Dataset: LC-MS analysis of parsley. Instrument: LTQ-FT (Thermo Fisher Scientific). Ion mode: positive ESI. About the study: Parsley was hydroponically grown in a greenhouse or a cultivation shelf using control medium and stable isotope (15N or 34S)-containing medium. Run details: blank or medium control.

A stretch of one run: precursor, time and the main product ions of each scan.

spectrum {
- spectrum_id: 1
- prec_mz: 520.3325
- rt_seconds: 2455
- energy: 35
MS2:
264.8851|20;415.2637|28;485.1670|28;503.2498|1000
}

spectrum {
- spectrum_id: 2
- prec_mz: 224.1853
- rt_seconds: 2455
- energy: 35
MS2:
165.0864|23;178.0257|44;182.8151|607;206.9914|1000;208.1214|85
}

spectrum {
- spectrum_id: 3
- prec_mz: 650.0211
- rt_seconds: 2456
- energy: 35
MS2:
369.1569|168;409.2261|251;479.2497|266;522.4093|406;525.9599|186;592.2481|615;606.2933|1000;608.6346|313;
613.4900|340;614.1679|175;615.2529|289;632.2814|314
}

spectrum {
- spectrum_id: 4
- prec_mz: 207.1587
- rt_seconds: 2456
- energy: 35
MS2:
88.8870|226;100.9189|22;106.9942|39;133.0150|533;145.0121|334;150.9931|1000;189.0454|97
}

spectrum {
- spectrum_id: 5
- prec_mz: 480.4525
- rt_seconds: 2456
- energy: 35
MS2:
164.9836|246;283.2960|224;318.2437|204;343.3174|581;350.9294|967;399.0151|248;409.2005|434;417.0172|415;
417.9862|574;421.0326|550;434.1790|287;436.7560|746;438.9705|244;439.8176|413;462.2788|1000;463.5174|287;
471.0781|624
}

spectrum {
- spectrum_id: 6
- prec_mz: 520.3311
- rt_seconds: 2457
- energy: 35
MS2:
503.2231|1000
}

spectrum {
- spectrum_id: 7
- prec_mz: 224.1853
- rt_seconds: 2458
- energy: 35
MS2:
165.0471|27;177.9194|21;182.8680|754;200.9201|27;207.0525|1000;208.0872|136
}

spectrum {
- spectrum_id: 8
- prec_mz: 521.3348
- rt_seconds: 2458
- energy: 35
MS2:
310.2908|22;479.9929|21;502.8713|23;504.1912|1000
}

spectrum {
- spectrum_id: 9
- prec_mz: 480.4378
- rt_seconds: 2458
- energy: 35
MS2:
230.1169|174;296.9395|294;367.1312|222;384.1195|411;384.8078|150;422.1131|92;444.2739|151;445.2387|223;
451.9860|369;462.5384|1000
}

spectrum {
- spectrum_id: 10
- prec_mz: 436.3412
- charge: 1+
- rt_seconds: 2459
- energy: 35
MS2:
148.8528|45;278.7731|24;346.9102|28;355.1865|27;356.2611|56;358.0867|26;374.2514|23;379.1641|75;
391.2212|177;392.0931|1000;402.1864|22;405.4315|36;419.0459|156;421.5059|31
}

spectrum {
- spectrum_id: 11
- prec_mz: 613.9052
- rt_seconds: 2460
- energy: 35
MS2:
265.1829|299;296.9946|159;303.8464|308;477.1492|528;549.2762|342;551.8387|123;568.0838|424;570.3887|568;
592.6752|1000;596.8368|285;600.2422|146
}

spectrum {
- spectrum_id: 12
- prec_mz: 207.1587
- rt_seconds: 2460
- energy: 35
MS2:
88.8747|249;100.9722|21;116.9444|23;118.9390|26;123.0434|20;132.9689|549;145.0471|280;150.9692|1000;
165.8447|36;189.1326|84
}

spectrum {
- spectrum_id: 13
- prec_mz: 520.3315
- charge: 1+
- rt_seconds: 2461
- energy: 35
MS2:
503.6049|99;504.3297|1000
}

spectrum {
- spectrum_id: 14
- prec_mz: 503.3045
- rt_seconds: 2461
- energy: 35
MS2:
157.0775|162;174.9834|321;177.1008|1000;221.2602|224;222.9165|153;262.9139|259;265.2360|400;309.2903|340;
335.1695|137;359.2963|259;371.2516|314;382.2767|169;411.2813|349;415.0265|965;415.6812|183;441.3022|493;
444.0537|223;445.1227|201;459.1840|512;467.1905|247;467.9407|316;485.1563|825
}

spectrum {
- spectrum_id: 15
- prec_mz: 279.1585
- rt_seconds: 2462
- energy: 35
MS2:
148.9500|250;167.0599|30;200.8941|21;204.7980|1000;221.2491|44;233.0958|25;243.2563|24;261.1401|73
}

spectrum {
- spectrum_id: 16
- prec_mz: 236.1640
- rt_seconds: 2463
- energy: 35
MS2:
151.0301|86;165.9517|1000;221.0660|34
}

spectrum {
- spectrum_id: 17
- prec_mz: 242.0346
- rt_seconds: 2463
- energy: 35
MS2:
82.9447|49;93.1161|54;97.0638|128;109.0911|50;123.0004|55;134.9719|111;136.9096|66;142.9078|83;
149.1275|56;153.0052|48;156.9716|163;165.2083|49;169.1758|51;184.1692|59;185.2307|106;186.1230|54;
188.2210|61;199.1257|101;200.8572|1000;205.1906|332;223.0815|566;224.0808|452
}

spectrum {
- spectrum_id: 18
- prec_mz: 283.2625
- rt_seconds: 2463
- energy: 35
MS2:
81.0249|37;94.9776|175;97.0710|38;106.9826|58;109.0115|105;111.0926|78;121.0725|100;122.9144|49;
135.0563|141;137.0621|81;149.1559|156;151.0436|82;163.1122|146;177.1094|35;191.1741|42;213.0830|96;
225.1341|52;241.1833|152;247.1567|379;265.1561|1000;267.0318|54;268.0348|65
}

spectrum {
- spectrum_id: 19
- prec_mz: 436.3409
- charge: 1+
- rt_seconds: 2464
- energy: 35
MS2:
148.8264|32;391.0481|1000
}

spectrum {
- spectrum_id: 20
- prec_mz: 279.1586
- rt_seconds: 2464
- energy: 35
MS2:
148.9079|220;166.9769|40;204.8361|1000;221.2017|24;260.9827|42
}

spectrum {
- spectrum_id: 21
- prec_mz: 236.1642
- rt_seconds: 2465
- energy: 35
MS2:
151.0022|88;166.0228|1000;180.0972|20;221.1220|34
}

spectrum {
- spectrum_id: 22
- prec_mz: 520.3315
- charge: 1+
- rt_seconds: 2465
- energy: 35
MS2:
310.2902|22;486.2491|27;502.9222|28;504.2467|1000
}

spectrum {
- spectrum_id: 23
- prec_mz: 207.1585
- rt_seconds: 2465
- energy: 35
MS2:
88.9439|195;106.9568|21;133.0626|500;145.0437|368;151.0604|1000;162.9251|28;189.1507|94;191.1573|20
}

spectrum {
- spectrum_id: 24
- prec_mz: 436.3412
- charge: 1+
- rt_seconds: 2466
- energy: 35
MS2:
149.0642|49;278.0671|22;390.9511|1000;418.9152|21
}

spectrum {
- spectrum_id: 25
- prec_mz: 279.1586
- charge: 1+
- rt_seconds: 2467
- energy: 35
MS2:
148.9361|283;166.9441|64;201.1508|34;204.8807|1000;221.1585|23;235.1069|31;243.2211|44;261.1706|74
}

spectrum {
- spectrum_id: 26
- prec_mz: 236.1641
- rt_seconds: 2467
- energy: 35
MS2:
151.0902|89;166.0715|1000;221.1918|35
}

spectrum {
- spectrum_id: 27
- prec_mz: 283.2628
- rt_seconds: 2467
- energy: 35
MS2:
94.9801|245;97.0804|29;107.0286|35;108.9316|136;121.0442|62;122.9962|70;135.0761|156;149.0278|135;
155.1910|27;163.1274|102;164.9285|47;177.1019|103;191.0160|41;199.0200|28;213.1680|37;224.9079|34;
236.9707|34;241.1809|76;242.0012|37;247.3085|446;265.1409|1000;267.1243|59
}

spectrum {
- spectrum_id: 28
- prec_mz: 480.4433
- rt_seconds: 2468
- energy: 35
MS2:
195.0821|198;213.0787|147;301.9829|154;349.3723|164;378.2341|321;392.7693|403;407.7774|403;416.6663|323;
421.0326|301;423.4586|299;439.3950|606;462.3148|1000;463.0712|395;471.6642|456
}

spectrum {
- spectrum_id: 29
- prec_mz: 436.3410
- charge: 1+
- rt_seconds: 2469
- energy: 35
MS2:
148.9426|21;355.1466|27;390.2596|53;391.0526|1000
}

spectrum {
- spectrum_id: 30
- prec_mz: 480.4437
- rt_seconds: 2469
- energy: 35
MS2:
345.9649|226;380.1811|352;381.3216|334;393.9133|119;399.0913|150;434.2248|217;435.4871|523;438.9194|257;
440.2873|474;444.8130|165;447.7304|134;455.1695|303;463.3065|1000
}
